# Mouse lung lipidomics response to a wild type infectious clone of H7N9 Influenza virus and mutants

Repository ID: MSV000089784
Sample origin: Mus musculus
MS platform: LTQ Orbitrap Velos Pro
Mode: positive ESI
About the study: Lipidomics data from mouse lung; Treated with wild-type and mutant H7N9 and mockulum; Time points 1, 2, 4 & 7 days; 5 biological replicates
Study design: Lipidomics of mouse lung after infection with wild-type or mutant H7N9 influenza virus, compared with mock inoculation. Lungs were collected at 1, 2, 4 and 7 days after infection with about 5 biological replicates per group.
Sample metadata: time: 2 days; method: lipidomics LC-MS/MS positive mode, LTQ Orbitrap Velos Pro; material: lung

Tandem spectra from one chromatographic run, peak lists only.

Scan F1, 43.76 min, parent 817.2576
601.5156 72
562.2508 13
538.2471 9
513.2611 11
448.3399 9
439.2254 9
243.9958 9
198.9737 100
184.0731 42
95.0854 7

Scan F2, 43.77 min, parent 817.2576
633.6262 20
602.1644 6
601.5177 100
562.2605 4
198.9899 5

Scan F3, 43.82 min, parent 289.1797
273.1215 17
272.2294 33
271.2360 100
244.2792 28
229.1447 28
226.1401 12
205.1418 11
177.0595 17
107.1144 23
106.0907 45

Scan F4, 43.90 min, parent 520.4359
504.1387 21
503.3323 55
502.3190 82
475.3994 100
462.4288 13
460.5278 13
457.3625 16
447.3913 18
415.1256 9
390.2457 13

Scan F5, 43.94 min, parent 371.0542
355.0868 82
353.1458 23
329.0362 100
311.0672 9
294.9798 11
259.1575 47
241.1501 14
195.0262 20
147.0192 12
129.0146 17

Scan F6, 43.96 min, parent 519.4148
503.1816 75
502.4262 38
501.4631 100
500.5785 25
474.3253 52
473.6784 19
459.3563 26
456.4429 18
429.0566 34
281.0947 26

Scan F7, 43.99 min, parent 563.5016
563.5082 100
545.4532 10
489.5175 5
475.0677 6
423.0814 20
307.2361 5
265.2110 10
251.1714 27
239.1305 15
233.2461 5

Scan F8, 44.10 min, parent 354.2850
337.2073 32
336.3277 9
309.2433 4
266.9328 11
175.0171 71
103.0712 100

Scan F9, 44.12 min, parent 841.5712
824.6775 11
723.5983 6
658.7565 4
657.6351 100
656.5905 13
655.6699 8
625.5885 27

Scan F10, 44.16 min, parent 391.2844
373.2781 8
279.0831 100
261.0251 26
166.9893 18
148.9464 100
113.0726 32

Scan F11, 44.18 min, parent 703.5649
685.5806 19
185.9587 13
184.9921 30
184.0032 100

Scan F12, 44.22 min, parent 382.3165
365.2279 6
364.2516 31
340.3087 5
337.1198 37
175.0393 58
103.0156 100

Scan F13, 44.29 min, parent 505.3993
489.1166 48
488.3590 51
487.3268 63
460.4092 100
417.0101 29
342.9118 11
283.0616 67
282.0896 13
281.2443 25
238.2365 12

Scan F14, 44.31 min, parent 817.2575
235.0465 9
198.9740 26
195.0024 5
185.0762 9
184.0731 100
125.0000 4

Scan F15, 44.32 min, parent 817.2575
799.5890 31
798.7059 18
757.5443 15
645.4911 23
632.5819 100
631.5387 55
600.6656 21
599.5697 19
577.4089 17
184.0043 44

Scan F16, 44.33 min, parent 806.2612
788.6093 41
743.1790 92
719.5411 45
621.5864 70
505.1423 100
447.0943 50
431.0638 46
370.9567 45
281.0307 47
183.9714 62

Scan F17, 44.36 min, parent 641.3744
624.3771 12
623.4896 16
622.7261 12
596.4586 7
583.4100 9
581.4486 7
578.6238 7
517.4390 41
456.3487 11
194.9272 100

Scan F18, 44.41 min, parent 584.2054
535.1536 100
534.2911 6
373.0456 5
239.0333 11
237.9961 7
237.0091 17

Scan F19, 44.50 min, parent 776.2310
741.1459 100
740.1072 15
519.0674 15
503.0954 42
445.0672 25
429.0399 30
371.0534 34
355.0804 18
281.0521 17
183.9673 15

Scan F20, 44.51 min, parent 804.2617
741.1251 80
619.5669 40
519.0760 37
503.0802 100
445.0446 71
429.0433 68
371.0754 52
355.0154 47
280.9772 49
183.9991 20

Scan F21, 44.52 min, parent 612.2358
595.2594 23
594.5115 18
549.4119 10
535.0225 72
373.0291 21
357.0928 100
356.1073 29
355.0642 45
297.0766 10
281.1638 15

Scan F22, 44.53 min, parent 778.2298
760.5770 39
743.2423 100
742.5248 31
505.0727 35
504.0184 14
503.0927 14
431.1627 12
418.2827 45
361.3007 17
183.9854 42

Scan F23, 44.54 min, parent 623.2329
606.1783 32
605.4675 42
604.5610 32
577.4575 23
567.4075 53
446.0364 24
372.0291 100
371.0257 49
356.0622 21
291.1048 26

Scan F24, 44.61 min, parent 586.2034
313.0952 8
241.0720 18
240.0774 24
239.0757 100
238.0796 41
237.0790 65

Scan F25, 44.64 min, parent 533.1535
376.1761 7
359.0302 6
311.0967 14
241.0365 7
237.0787 100
225.0428 25
221.0827 7
181.0704 5
163.0600 13
149.0442 6

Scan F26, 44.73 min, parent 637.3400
581.2435 10
432.1456 6
431.1726 100
375.0880 42
367.2048 13
353.1567 6
337.1593 4
311.0910 4

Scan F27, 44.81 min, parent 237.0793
237.0793 100
223.0637 4
195.0360 56
134.9787 6
116.9682 48

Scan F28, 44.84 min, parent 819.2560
801.6700 14
800.5848 7
690.4470 7
647.5887 79
634.6014 31
633.6291 9
602.5636 100
601.5739 86
575.5897 16
463.3842 21

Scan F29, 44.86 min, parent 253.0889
235.1556 95
225.2545 7
217.1324 18
210.9192 100
207.1368 9
197.0783 6
194.9427 58
193.0063 19
169.0401 5
69.0925 4

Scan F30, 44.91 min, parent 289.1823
272.1516 19
271.2164 100
244.2184 16
243.2373 14
233.1883 14
229.0850 10
207.0233 25
188.9954 11
163.2118 14
106.1459 18
